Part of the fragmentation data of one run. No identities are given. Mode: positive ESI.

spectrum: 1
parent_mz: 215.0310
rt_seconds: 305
peakList:
  154.094: 760
  172.920: 680
  177.016: 920
  198.118: 600
  213.136: 1000

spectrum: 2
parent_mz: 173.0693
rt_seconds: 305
peakList:
  99.032: 728
  115.041: 1000
  117.854: 91
  121.031: 470
  129.124: 924
  153.001: 288
  166.079: 712

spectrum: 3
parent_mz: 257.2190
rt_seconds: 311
peakList:
  96.115: 315
  97.963: 741
  103.080: 871
  105.059: 723
  144.035: 778
  153.021: 944
  167.150: 593
  173.156: 889
  174.994: 630
  181.157: 833
  193.000: 593
  195.127: 833
  196.977: 648
  197.097: 815
  210.082: 778
  213.002: 593
  215.209: 723
  217.097: 648
  219.180: 648
  220.136: 1000
  227.012: 611
  239.151: 963
  239.868: 759
  239.952: 723
  243.929: 741
  255.198: 611
  255.274: 574

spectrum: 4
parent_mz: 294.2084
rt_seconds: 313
peakList:
  98.101: 153
  115.961: 138
  140.114: 271
  142.128: 177
  147.983: 192
  158.969: 227
  159.994: 232
  160.139: 1000
  174.991: 251
  175.010: 99
  204.029: 177
  209.034: 172
  219.110: 158
  233.033: 197
  235.082: 315
  236.907: 207
  261.222: 133

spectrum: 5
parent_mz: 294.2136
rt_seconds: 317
peakList:
  88.064: 34
  100.088: 179
  102.095: 212
  117.019: 151
  130.037: 168
  142.127: 207
  144.989: 134
  160.029: 112
  160.137: 1000
  161.131: 190
  168.979: 229
  174.988: 218
  198.993: 246
  210.980: 229
  229.993: 173
  234.067: 201
  237.069: 34
  261.213: 184
  274.021: 168
  275.199: 246
  283.322: 313
  285.911: 285
  292.200: 140

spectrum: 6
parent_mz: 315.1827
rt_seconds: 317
peakList:
  90.015: 547
  132.174: 94
  167.824: 844
  173.004: 500
  217.948: 688
  240.022: 672
  247.097: 735
  253.909: 625
  255.962: 485
  259.950: 859
  284.993: 563
  293.027: 1000
  293.082: 609
  297.067: 219
  313.219: 578
  313.258: 266
  313.304: 641

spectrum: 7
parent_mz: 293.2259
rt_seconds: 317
peakList:
  96.087: 315
  102.103: 287
  119.972: 294
  134.980: 441
  135.001: 112
  141.109: 349
  142.126: 343
  160.136: 1000
  161.136: 252
  188.961: 287
  195.021: 371
  204.197: 161
  207.059: 343
  209.117: 175
  233.066: 259
  238.988: 189
  249.879: 343
  251.871: 384
  268.163: 252
  273.216: 371
  273.844: 168
  287.268: 175
  291.167: 245

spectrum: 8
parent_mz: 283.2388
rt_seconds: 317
peakList:
  107.973: 457
  131.005: 383
  195.182: 593
  202.916: 494
  224.006: 506
  230.234: 420
  247.246: 543
  263.036: 790
  265.135: 444
  265.238: 1000
  265.264: 383
  266.251: 309
  275.965: 74
  281.132: 629

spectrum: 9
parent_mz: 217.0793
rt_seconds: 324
peakList:
  158.983: 540
  165.182: 889
  166.181: 841
  167.876: 270
  169.025: 524
  174.994: 492
  179.074: 587
  179.919: 508
  215.189: 1000

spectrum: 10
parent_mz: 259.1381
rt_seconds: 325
peakList:
  130.999: 263
  150.137: 912
  157.119: 210
  163.145: 842
  174.016: 561
  187.056: 649
  187.089: 158
  187.928: 701
  199.107: 860
  222.118: 439
  257.093: 666
  257.121: 526
  257.185: 632
  257.243: 1000

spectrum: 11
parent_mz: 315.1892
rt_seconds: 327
peakList:
  186.031: 454
  196.979: 651
  230.956: 848
  230.996: 439
  239.037: 333
  254.026: 500
  275.198: 848
  280.852: 242
  313.206: 1000

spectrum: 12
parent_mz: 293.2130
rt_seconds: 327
peakList:
  100.086: 657
  114.097: 507
  142.126: 630
  142.149: 288
  151.928: 479
  158.119: 479
  160.014: 274
  160.135: 1000
  161.138: 548
  178.999: 520
  210.916: 739
  219.092: 603
  236.156: 397
  250.030: 520
  263.200: 260
  268.140: 356
  273.224: 753
  285.026: 329
  290.875: 452
  291.119: 342
  291.167: 370

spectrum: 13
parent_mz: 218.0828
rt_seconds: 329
peakList:
  83.971: 489
  131.006: 787
  135.872: 1000
  161.140: 830
  170.000: 872
  179.010: 340
  201.013: 872

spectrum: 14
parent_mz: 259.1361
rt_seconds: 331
peakList:
  114.100: 585
  129.059: 623
  157.070: 604
  164.980: 755
  186.983: 1000
  191.023: 755
  218.018: 528
  240.010: 585
  257.103: 906

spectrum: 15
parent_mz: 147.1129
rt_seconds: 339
peakList:
  92.119: 567
  103.960: 969
  105.086: 134
  105.957: 144
  108.989: 443
  110.011: 340
  110.101: 402
  116.023: 134
  118.062: 505
  120.112: 928
  121.970: 918
  123.969: 619
  129.115: 1000
  130.017: 464
  132.071: 453
  133.965: 361
  134.004: 598
  134.955: 62
  142.142: 443
  144.988: 464

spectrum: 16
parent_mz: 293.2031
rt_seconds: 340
peakList:
  98.990: 86
  100.077: 73
  108.073: 86
  114.093: 75
  134.117: 44
  140.107: 196
  142.123: 71
  142.983: 88
  149.011: 79
  160.137: 1000
  161.141: 100
  169.023: 73
  179.050: 90
  189.021: 86
  219.213: 69
  235.048: 102
  244.106: 83
  273.211: 63
  274.216: 109
  275.232: 79
  291.194: 106

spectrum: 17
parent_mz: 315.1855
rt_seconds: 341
peakList:
  105.035: 811
  149.052: 774
  248.817: 736
  253.114: 849
  257.035: 868
  272.870: 679
  274.961: 132
  281.236: 641
  281.921: 528
  299.063: 1000
  307.121: 793
  313.205: 887
  313.269: 660

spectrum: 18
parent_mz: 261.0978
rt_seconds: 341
peakList:
  99.032: 1000
  166.980: 782
  194.971: 873
  217.007: 818
  238.981: 891
  248.299: 836
  259.078: 582
  259.123: 691
  259.170: 727
  261.097: 564

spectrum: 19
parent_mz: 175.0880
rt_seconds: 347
peakList:
  129.117: 391
  131.008: 282
  132.085: 327
  135.110: 282
  137.967: 122
  146.098: 244
  153.004: 289
  158.117: 494
  158.968: 282
  160.112: 205
  173.081: 1000

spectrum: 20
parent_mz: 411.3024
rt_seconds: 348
peakList:
  109.897: 731
  209.967: 413
  210.971: 683
  262.984: 461
  283.942: 857
  299.194: 333
  302.951: 762
  309.354: 683
  310.030: 619
  320.969: 524
  321.065: 603
  322.990: 699
  324.935: 699
  327.087: 731
  333.241: 540
  341.235: 635
  344.952: 524
  345.255: 619
  349.946: 524
  351.995: 524
  362.968: 1000
  366.900: 524
  369.065: 746
  371.155: 731
  371.335: 683
  389.176: 921
  391.921: 492
  409.765: 699

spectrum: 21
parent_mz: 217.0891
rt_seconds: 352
peakList:
  131.129: 667
  142.050: 1000
  154.972: 649
  158.966: 719
  173.879: 316
  178.023: 772
  196.974: 474
  197.147: 614
  215.055: 649

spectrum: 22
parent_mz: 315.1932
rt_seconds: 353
peakList:
  135.005: 434
  176.971: 506
  188.991: 651
  196.988: 602
  247.012: 361
  254.918: 410
  255.974: 566
  257.026: 458
  265.180: 518
  266.173: 361
  268.017: 313
  276.971: 253
  278.991: 711
  296.224: 494
  313.209: 1000

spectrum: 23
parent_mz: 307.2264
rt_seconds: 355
peakList:
  167.001: 656
  192.962: 1000
  202.962: 574
  210.128: 836
  214.909: 787
  247.037: 853
  262.243: 688
  289.204: 492
  305.142: 754
  305.280: 787

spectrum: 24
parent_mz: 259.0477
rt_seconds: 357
peakList:
  96.857: 223
  177.034: 287
  196.977: 134
  212.199: 119
  219.873: 208
  219.938: 193
  221.218: 129
  224.113: 139
  231.740: 203
  239.234: 134
  256.296: 158
  257.158: 257
  257.251: 1000

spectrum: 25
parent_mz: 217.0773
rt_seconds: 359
peakList:
  77.914: 845
  90.973: 724
  109.055: 328
  110.038: 1000
  133.089: 776
  146.997: 293
  147.932: 672
  156.987: 948
  159.084: 466
  169.170: 276
  170.025: 638
  173.111: 655
  178.007: 776
  179.175: 672
  184.956: 914
  195.970: 569
  215.059: 741

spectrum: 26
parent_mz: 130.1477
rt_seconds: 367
peakList:
  101.004: 667
  110.982: 1000
  114.110: 579
  118.057: 702

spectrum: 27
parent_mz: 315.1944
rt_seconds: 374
peakList:
  79.067: 745
  91.955: 628
  200.914: 922
  306.128: 569
  313.215: 1000

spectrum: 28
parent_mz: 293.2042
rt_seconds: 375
peakList:
  98.990: 171
  142.128: 225
  144.931: 152
  154.850: 299
  158.961: 219
  160.135: 1000
  161.141: 335
  179.076: 323
  181.004: 335
  195.877: 317
  205.030: 244
  233.154: 262
  250.187: 274
  260.858: 262
  273.220: 201
  280.059: 158

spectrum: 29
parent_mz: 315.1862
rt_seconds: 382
peakList:
  135.006: 894
  149.027: 606
  174.220: 439
  200.920: 803
  222.771: 349
  233.841: 394
  256.005: 1000
  257.188: 606
  259.295: 288
  271.979: 742
  277.017: 909
  295.190: 636
  304.883: 561
  313.092: 773
  313.212: 242

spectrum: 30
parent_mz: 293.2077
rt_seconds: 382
peakList:
  82.116: 563
  124.162: 352
  140.111: 704
  142.125: 605
  143.815: 817
  155.962: 676
  160.133: 1000
  161.142: 648
  178.914: 352
  226.945: 662
  235.041: 479
  244.046: 859
  245.909: 634
  263.992: 676
  273.220: 915
  273.300: 141
  287.791: 465
  291.210: 507

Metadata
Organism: Homo sapiens
Instrument: maXis
Preparation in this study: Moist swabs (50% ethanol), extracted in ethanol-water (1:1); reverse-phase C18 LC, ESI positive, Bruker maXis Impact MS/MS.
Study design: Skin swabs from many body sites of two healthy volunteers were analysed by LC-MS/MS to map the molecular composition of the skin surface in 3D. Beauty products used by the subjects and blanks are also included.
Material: skin swab
Study: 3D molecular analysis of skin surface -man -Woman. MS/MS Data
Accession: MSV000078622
